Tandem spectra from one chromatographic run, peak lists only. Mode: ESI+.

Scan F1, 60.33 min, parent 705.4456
688.6872 21
687.7100 100
686.8274 21
669.8889 11
668.7576 5
659.7833 9
649.6345 20
647.7984 16
645.6699 15
631.7018 5
619.5839 5
573.5643 4
564.7306 26
393.4026 32
392.3546 34
365.3658 6
364.3516 7
314.3006 7
313.2910 5
255.2140 5
184.8467 7
184.0452 28

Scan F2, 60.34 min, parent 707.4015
690.4432 89
689.8038 34
688.8743 5
688.1996 5
651.5254 7
351.9611 2
351.3364 92
333.3499 28
321.9855 100
185.1808 3
184.0863 19

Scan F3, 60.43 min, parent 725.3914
709.6345 22
708.7011 75
707.7592 32
691.5877 8
681.6385 6
670.6094 31
669.5541 53
667.8680 9
667.0480 13
665.9932 6
663.5999 5
651.9688 5
628.7475 20
627.5897 11
585.4440 15
481.5248 7
452.5175 5
366.3323 10
365.3558 22
364.3441 100
363.3242 31
352.3631 6

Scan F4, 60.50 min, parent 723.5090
685.2047 6
667.4831 32
664.4498 10
611.4202 12
608.3879 12
459.6660 6
438.8869 6
373.0417 100
372.0475 47
371.0463 64
340.3164 9
334.2487 7
324.0547 6
250.9937 6
190.2293 6
186.0775 23
185.0764 30
184.0728 77
165.0634 7
146.9805 8
124.9413 8
118.1469 6

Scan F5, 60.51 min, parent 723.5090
706.3991 92
705.5645 40
704.7347 18
678.5646 7
667.5473 80
666.6151 9
665.4500 7
664.4567 100
663.5528 22
611.4822 9
608.5283 7
599.5439 9
576.5529 9
575.5291 6
452.4227 9
451.4721 7
373.0613 44
372.0316 33
371.0144 59
340.1148 10
185.0385 15
184.0185 40

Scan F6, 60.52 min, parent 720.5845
703.7460 14
702.6171 8
579.6496 17
371.0253 75
185.0566 5
184.0414 100

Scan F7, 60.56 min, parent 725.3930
708.4816 29
707.6641 100
706.6426 19
689.7540 8
669.6137 55
668.7709 22
667.5934 15
666.4534 13
665.6329 17
664.7545 20
627.6373 41
601.6885 6
592.7257 8
584.4807 7
536.6212 6
373.1364 6
365.2402 62
364.2153 81
362.3394 24
361.2512 18
351.3176 12
311.3406 14

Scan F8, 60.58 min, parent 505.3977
487.4575 100
469.5668 7
459.5072 5
449.3459 10
435.5075 5
421.4720 5
407.3487 8
393.3703 5
379.3980 7
365.3313 7
351.3508 7
323.3042 7
309.3213 6
253.1933 5
235.1619 6
193.1990 10
165.1649 6
151.0905 11
137.1242 8
125.0469 7
123.0442 9
109.0847 5

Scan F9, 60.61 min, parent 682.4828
673.5823 8
665.6462 49
664.7149 100
647.5859 15
646.7996 20
627.5634 16
626.6498 12
624.8406 8
622.7470 5
619.7834 8
539.5515 9
538.7734 7
535.5991 6
409.3963 5
396.3624 36
395.3623 29
342.3297 9
341.4015 12
313.3517 23
312.3547 65
311.3477 71
283.3154 8

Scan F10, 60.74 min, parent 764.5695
579.5302 3
365.3387 2
295.3177 8
294.3140 9
293.3023 2
292.3002 3
186.0771 7
185.0764 23
184.0727 100
124.9994 2
102.1271 97

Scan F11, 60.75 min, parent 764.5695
747.7058 3
746.8541 8
746.1166 2
729.7235 3
721.7275 6
706.5892 2
666.4574 3
663.4642 6
639.7047 6
623.5576 7
621.7418 3
584.7065 3
579.6129 100
508.5565 4
378.4175 6
365.4257 8
295.3310 10
294.3307 10
293.3662 3
186.0979 3
185.1022 14
184.0287 66

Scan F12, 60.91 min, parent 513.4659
496.4807 11
495.5337 14
478.5769 2
470.3152 2
457.3551 5
261.2413 2
244.1994 2
243.1079 14
219.2194 10
203.1020 3
202.1158 13
201.1082 100
187.1460 4
174.1753 3
173.0913 26
172.2034 2
159.1251 2
145.0879 3

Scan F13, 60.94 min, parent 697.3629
680.2753 100
678.8128 6
566.7431 2
340.0186 23
323.3466 96
305.3330 17
209.1660 2

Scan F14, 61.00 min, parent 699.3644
682.1922 100
681.2089 20
643.6517 10
642.7996 5
641.6398 4
597.6476 5
587.5933 4
568.6130 11
538.7665 4
524.5653 5
475.3853 18
454.4857 11
453.3728 8
440.4573 6
426.4558 10
425.4115 12
419.4085 4
342.1506 8
325.3799 21
324.4020 13
323.3329 35
306.3166 5

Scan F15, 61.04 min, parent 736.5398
294.3142 100
266.2836 5
186.0769 8
185.0762 21
184.0727 81
124.9990 5
95.0848 2

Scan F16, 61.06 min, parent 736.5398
719.5568 28
718.5160 22
701.6345 11
677.5890 4
676.6287 7
675.6479 4
663.4772 91
649.6504 4
595.6149 7
575.6031 3
551.5198 18
465.3951 12
463.4014 5
448.4650 7
437.4476 6
389.3571 3
307.2415 4
305.2811 6
294.2701 100
186.1041 3
185.0933 12
184.0425 60

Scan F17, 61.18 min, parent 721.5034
705.5925 20
704.6033 13
695.5870 3
687.6738 19
677.4377 17
665.3439 4
664.5934 13
663.5229 100
661.4855 6
659.8906 3
635.6736 4
599.6623 6
598.7844 3
596.3682 3
591.3211 5
575.6325 8
565.6528 5
519.8760 3
451.4585 7
186.0433 3
185.1537 4
184.0914 31

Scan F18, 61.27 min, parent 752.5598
734.5288 16
709.5408 100
696.6653 4
629.5505 4
628.6232 3
627.6982 3
611.5930 9
589.5563 3
414.2502 5
392.2750 71
390.2981 4
389.2975 7
386.2159 3
364.1896 15
361.2366 16
186.0604 2
184.9954 2
184.0178 7
163.9940 2

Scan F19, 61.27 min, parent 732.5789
591.5693 11
394.2965 5
393.2943 9
392.2908 5
369.3255 29
368.3228 42
367.3195 22
366.2650 4
365.2633 6
364.2592 4
341.2943 30
340.2914 53
339.2880 32
315.2794 3
314.2760 7
313.2728 4
295.3170 2
184.0727 100
109.1009 2
97.1006 3
95.0849 3

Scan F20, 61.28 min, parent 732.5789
714.6714 50
713.8279 3
591.6461 100
420.3442 8
419.3465 11
418.3601 6
394.3164 49
393.3337 81
392.3741 48
391.3475 3
369.3484 13
368.3762 17
367.3822 9
366.2927 31
365.3165 57
364.3154 41
341.3391 12
340.3366 17
339.3463 12
184.0651 17

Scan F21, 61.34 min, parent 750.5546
732.7231 4
663.5837 2
626.6923 14
390.3533 9
364.3108 5
186.1191 9
185.0463 27
184.0627 100

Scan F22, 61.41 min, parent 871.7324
854.7939 4
853.8505 12
841.6458 2
835.9446 2
828.8287 2
813.7034 48
812.6364 60
811.8337 14
786.7017 4
766.6844 4
689.6346 5
688.5413 8
687.5960 4
686.6505 100
685.7079 11
309.3714 3
184.0737 3

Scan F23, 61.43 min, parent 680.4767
663.6284 48
662.6711 59
662.0441 13
652.9272 4
645.7147 17
636.7731 3
635.6278 4
624.4350 100
623.5347 12
622.7072 9
620.6061 4
617.6260 8
595.6068 6
594.7783 3
568.4314 7
567.2660 4
551.6039 5
537.5084 5
536.6097 4
424.4792 3
384.3000 7
311.2563 37

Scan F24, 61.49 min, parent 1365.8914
1262.1277 82
1181.2694 89
1124.7236 85
1036.8887 82
927.7360 97
770.7880 100
734.6248 91
670.3428 76
560.9515 83
312.1589 78
285.2696 74
178.0692 80
161.8470 85
158.9248 77

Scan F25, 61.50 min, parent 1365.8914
1348.0884 52
1162.9497 46
1162.0615 28
1161.0522 14
1160.0955 19
1145.0529 16
1008.8069 11
1000.8916 50
999.6224 100
997.9586 22
983.0548 53
971.8816 20
874.1316 13
869.6510 10
800.8053 64
799.6670 13
798.7236 18
774.9771 16
756.1899 12
676.8033 20
659.0126 15
658.3896 13

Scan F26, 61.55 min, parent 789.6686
771.7678 17
770.7977 3
604.6564 2
186.0575 6
185.0671 19
184.0699 100

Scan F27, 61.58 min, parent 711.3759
694.2092 80
692.7639 12
666.5956 3
655.4601 12
587.6286 4
565.5654 6
342.4097 2
339.9555 25
337.3267 100
319.3268 23

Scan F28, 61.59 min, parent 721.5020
704.6881 22
703.7585 18
702.8502 5
686.7364 4
685.9331 2
676.7792 4
675.8035 4
665.4841 8
663.7762 4
606.5826 2
580.6612 7
185.1312 10
183.9839 100

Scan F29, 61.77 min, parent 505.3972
488.5168 6
487.5073 100
473.4874 2
469.5559 6
449.5091 4
447.4774 3
446.7099 3
429.3918 3
407.4775 5
393.4579 3
379.3252 2
351.3792 4
249.1482 2
235.2521 4
193.1395 14
179.0919 4
169.1495 2
165.1783 4
151.1007 14
125.1407 3
123.0971 8
109.1276 8

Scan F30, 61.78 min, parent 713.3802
696.5149 97
695.6628 100
694.4726 12
677.8735 22
676.8531 34
668.4379 11
656.7119 13
596.7981 20
592.7672 13
524.6182 33
523.5240 12
468.4715 41
467.5452 26
453.4213 13
440.4997 40
439.3937 33
342.0285 23
341.0985 15
339.3662 43
337.3488 79
319.3753 15
294.3534 26

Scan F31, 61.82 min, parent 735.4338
718.4731 42
717.8286 15
716.5604 5
594.6929 3
379.4031 100
378.7634 9
361.3887 35
322.0001 28
185.0470 2
184.0494 17

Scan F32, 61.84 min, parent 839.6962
821.7854 28
781.7285 3
780.6711 30
779.8167 8
656.6284 4
654.6246 16
470.5531 17
469.5737 66
468.5510 39
370.4577 2
184.0574 100

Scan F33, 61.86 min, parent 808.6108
790.7438 32
789.7885 8
749.6366 7
667.7260 59
666.8260 3
448.3920 55
447.4149 100
446.4435 58
422.3831 3
421.3979 8
420.4266 6
417.4219 5
416.4024 6
394.3474 7
393.3299 14
392.3484 12
388.3886 3
363.3326 8
362.2988 14
361.3005 10
184.0610 6

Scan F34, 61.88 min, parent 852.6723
793.6237 13
792.6990 3
711.7457 5
468.4971 8
186.0125 8
184.9986 22
184.0196 100

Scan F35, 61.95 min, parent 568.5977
551.7549 10
550.6814 56
549.6721 38
269.3295 14
268.3322 100

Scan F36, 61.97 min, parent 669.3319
652.2899 100
651.6388 91
650.8682 41
633.6993 5
623.7252 4
613.4778 86
612.5100 36
611.5654 6
529.4138 3
501.4275 3
473.2601 4
468.5358 4
361.2715 3
341.2912 11
339.9420 33
328.3485 4
312.3868 5
311.2711 30
295.2550 79
293.3403 6
283.2576 19
277.2859 12

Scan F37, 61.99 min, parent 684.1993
475.0016 6
429.0870 28
418.9940 5
415.0363 3
400.9836 16
359.0275 69
355.0691 57
341.0167 100
324.9854 3
299.0609 12
295.1023 3
285.0088 17
281.0505 18
266.9986 10
239.0944 13
225.0424 27
223.0629 6
221.0837 45
207.0319 12
167.0549 3
149.0444 28
147.0652 10

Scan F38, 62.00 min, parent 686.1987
431.0854 51
430.0877 19
429.0862 22
402.9813 18
361.0246 67
360.0273 32
359.0271 61
357.0665 57
356.0693 27
355.0688 50
343.0143 100
342.0167 51
341.0163 96
285.0088 19
281.0499 22
239.0943 16
225.0423 38
223.0794 21
222.0838 18
221.0836 61
149.0443 48
147.0650 15

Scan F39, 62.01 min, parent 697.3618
680.8611 3
680.1503 100
678.7179 17
641.6113 27
640.8254 2
639.6494 3
566.6491 7
340.1664 30
323.3479 83
311.3883 4

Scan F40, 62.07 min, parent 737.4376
720.2709 100
719.0176 10
702.5369 3
681.6288 3
639.3977 4
636.8062 3
604.5923 4
381.4560 44
380.3753 21
379.4068 69
363.4063 18
362.3861 17
361.3791 25
323.9725 14
323.0623 12
322.0777 27
167.2141 2

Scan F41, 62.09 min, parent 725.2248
708.4903 35
707.6925 57
706.7894 37
690.6924 6
669.5691 59
668.5774 18
666.7095 12
627.6310 16
578.5840 23
577.5856 21
453.3727 7
452.3545 8
451.3856 14
425.3403 13
365.3040 47
364.2518 100
362.3718 18
361.2494 27
351.3572 26
349.3320 10
340.2839 8
333.3587 8

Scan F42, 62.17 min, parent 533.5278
533.5225 57
515.5173 24
197.1529 24
183.1375 20
179.1789 23
179.1426 26
169.1221 22
165.1632 29
155.1064 43
151.1476 63
151.1113 32
141.0906 26
137.1321 76
137.0957 37
127.0749 31
123.1164 99
123.0800 26
113.0592 86
111.1164 29
109.1007 100
97.1006 37
95.0850 57

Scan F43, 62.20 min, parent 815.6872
797.7384 27
630.6085 13
186.0949 9
185.0646 21
184.0479 100

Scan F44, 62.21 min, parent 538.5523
538.5459 72
520.5425 39
508.5446 2
464.5168 7
323.3293 6
300.3255 12
282.3148 12
272.2938 11
268.2998 3
267.2671 89
254.2832 11
239.2360 100
183.1736 9
151.1490 2
137.1322 3
123.1165 7
111.1155 2
109.1006 6
97.1007 4
95.0846 4

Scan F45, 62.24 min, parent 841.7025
823.7641 29
790.4860 4
783.6860 5
782.6019 5
743.7747 2
656.5994 100
655.5677 8
470.0128 3
340.1641 4
186.1557 6
185.0171 18
184.0290 78

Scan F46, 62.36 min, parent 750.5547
733.7117 10
732.7230 27
731.7736 3
715.7998 4
694.6772 4
687.8005 6
626.6725 10
609.6755 17
608.7831 4
603.5971 7
565.6725 5
479.4298 4
465.3640 3
453.5262 3
451.4788 6
390.3345 59
387.3114 10
364.2697 28
361.2780 13
186.1485 6
185.0656 24
184.0763 100

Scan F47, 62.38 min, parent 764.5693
747.6578 16
746.7523 6
746.0101 2
729.6100 11
623.6418 2
579.5409 34
575.4921 46
493.3410 8
491.3561 100
467.3525 71
465.3549 8
294.3364 4
256.2446 4
255.2440 5
185.0566 6
184.0539 24

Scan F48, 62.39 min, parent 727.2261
710.4841 24
709.7089 100
708.7567 45
681.7733 11
671.6060 24
670.6148 31
669.7382 82
667.6526 17
596.6657 25
586.7529 9
583.6691 9
482.3356 9
481.3733 21
475.2772 50
468.4150 19
467.3994 11
454.4957 34
453.4828 36
419.2326 28
365.2990 17
364.3322 32
363.2492 13

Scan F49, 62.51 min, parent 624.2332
605.6404 2
369.1207 12
359.0281 2
355.0689 8
341.0161 3
313.1118 4
299.0608 19
295.1021 36
281.0502 31
239.0942 29
225.0423 55
221.0837 100
209.0109 4
207.0318 23
167.0549 4
149.0444 34
147.0651 13

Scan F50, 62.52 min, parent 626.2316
371.1181 17
369.1206 10
301.0579 13
299.0603 12
297.0994 36
296.1029 19
295.1022 37
283.0476 18
282.0506 10
281.0502 23
258.0514 9
241.0910 15
239.0943 30
227.0387 18
226.0423 14
225.0423 46
223.0804 44
222.0839 30
221.0837 100
207.0319 19
149.0444 39
147.0653 15

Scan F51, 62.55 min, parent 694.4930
677.6353 100
676.7005 83
675.9697 17
659.7353 28
658.8168 11
649.5880 10
648.6968 6
639.6420 7
638.6219 15
637.7568 8
636.6982 20
634.6551 51
631.6179 8
620.7162 20
607.7652 5
594.7038 7
536.5739 5
356.3601 30
311.3515 11
309.2705 23
307.2291 10
255.2713 6

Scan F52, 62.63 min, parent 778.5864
761.6772 20
760.7100 45
759.7483 8
743.7324 38
743.0829 9
735.6060 33
733.8193 7
720.7525 6
718.7045 7
715.8242 7
654.6808 78
653.7090 34
637.6503 32
636.8890 7
593.6882 22
418.3961 23
392.3100 100
391.3470 6
390.2821 51
389.2685 23
387.4182 33
365.4482 26

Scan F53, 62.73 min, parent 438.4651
421.3522 5
420.4246 8
383.1808 100
354.4367 15
338.4113 9

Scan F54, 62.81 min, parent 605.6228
605.6293 100
588.6614 9
587.6482 29
586.6340 5
569.6436 9
561.6494 3
559.6572 2
549.5330 4
547.6755 2
545.7685 2
531.6562 2
339.3091 2
267.2222 5
266.2624 5
265.2065 12
247.2500 2
193.2444 7
165.1391 3
153.1348 2
151.1293 8
139.1407 3
137.0923 3

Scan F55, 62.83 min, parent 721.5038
704.6813 31
703.6958 42
702.7640 10
686.7249 41
685.8055 6
676.7351 8
675.5563 8
665.4802 15
663.6422 9
662.6579 3
661.6774 7
660.8192 6
658.7613 5
634.6724 3
606.5769 5
581.5592 2
580.5652 32
579.7248 4
493.5593 2
353.3146 2
185.0245 10
184.0411 100

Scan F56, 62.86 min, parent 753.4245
736.5635 36
735.6931 91
734.7682 27
710.6206 13
709.6220 10
697.6280 46
696.4628 53
641.6705 8
612.6661 54
611.7636 13
584.4805 8
454.3824 10
393.2830 79
392.2977 100
390.3333 25
389.4467 11
368.4150 22
365.3251 28
364.2505 43
362.4029 24
361.2550 24
309.3869 12

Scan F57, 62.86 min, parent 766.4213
764.5096 3
748.2119 3
747.4735 3
716.5746 3
626.9750 3
625.5087 4
528.0892 3
517.7600 4
467.2947 3
350.2155 3
345.9633 3
340.3203 17
296.3235 6
295.3176 57
294.3144 60
264.2686 3
249.8143 3
184.0728 100
123.1163 4
106.0616 3
102.1273 4
97.0933 3

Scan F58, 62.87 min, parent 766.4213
749.5524 50
748.6617 70
747.7548 14
731.7195 16
723.5790 59
722.6371 11
710.5614 21
709.2836 15
707.6548 14
668.6882 22
642.7160 21
641.6656 31
625.5992 100
586.6874 21
581.5547 41
579.5551 20
526.5005 12
510.4564 14
482.3721 18
378.3987 24
294.3260 63
184.0910 69

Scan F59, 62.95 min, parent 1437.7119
1419.6876 55
1378.7043 12
1341.1241 16
1295.9757 10
1229.7310 27
1211.1263 22
1023.2025 15
890.5321 8
869.9910 27
869.2084 24
843.9371 25
842.6615 36
828.6910 9
826.8413 100
825.8442 21
824.9131 6
763.0872 7
706.7512 10
670.6639 7
593.1717 11
449.4054 29
358.0794 5

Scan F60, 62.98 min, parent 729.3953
712.2957 100
711.6402 59
710.5704 19
708.3267 3
673.7001 4
669.6534 5
603.6240 3
391.1133 4
390.1014 4
355.4039 9
354.4118 11
353.3770 83
352.3701 54
351.3698 32
344.0531 8
342.9135 15
341.9207 36
340.0893 6
336.4025 4
335.3760 34
333.3916 11
309.3222 4

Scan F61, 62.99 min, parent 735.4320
718.3172 92
717.0112 11
715.8802 3
379.3962 100
378.3940 3
361.3929 38
322.0090 82
185.0435 6
184.0669 63

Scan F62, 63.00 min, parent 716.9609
699.7074 76
698.7541 100
681.7606 7
680.7435 17
661.6428 50
660.6909 18
659.7763 10
658.8103 17
657.8525 19
656.8782 15
642.7035 5
628.7917 9
627.5230 10
618.8156 6
609.4304 6
604.7203 8
587.6582 7
575.6080 12
551.6071 7
378.2586 14
309.3555 5
184.2186 15

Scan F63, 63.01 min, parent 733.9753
716.7038 4
715.7220 19
697.7654 2
687.7588 3
677.6525 3
675.7745 6
673.6773 4
659.6925 2
645.7266 3
592.5726 7
185.1281 3
184.0629 100

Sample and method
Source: Homo sapiens
Instrument: LTQ Orbitrap Velos
Sample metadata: treatment: mock infection; method: lipidomics, positive mode, HSS T3 column, LTQ Orbitrap Velos; time: 36 h; material: primary human microvascular endothelial cells; extract: MPLEx chloroform phase (lipids)
Data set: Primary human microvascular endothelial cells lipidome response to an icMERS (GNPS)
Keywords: omics, lipidomics, MERS-CoV
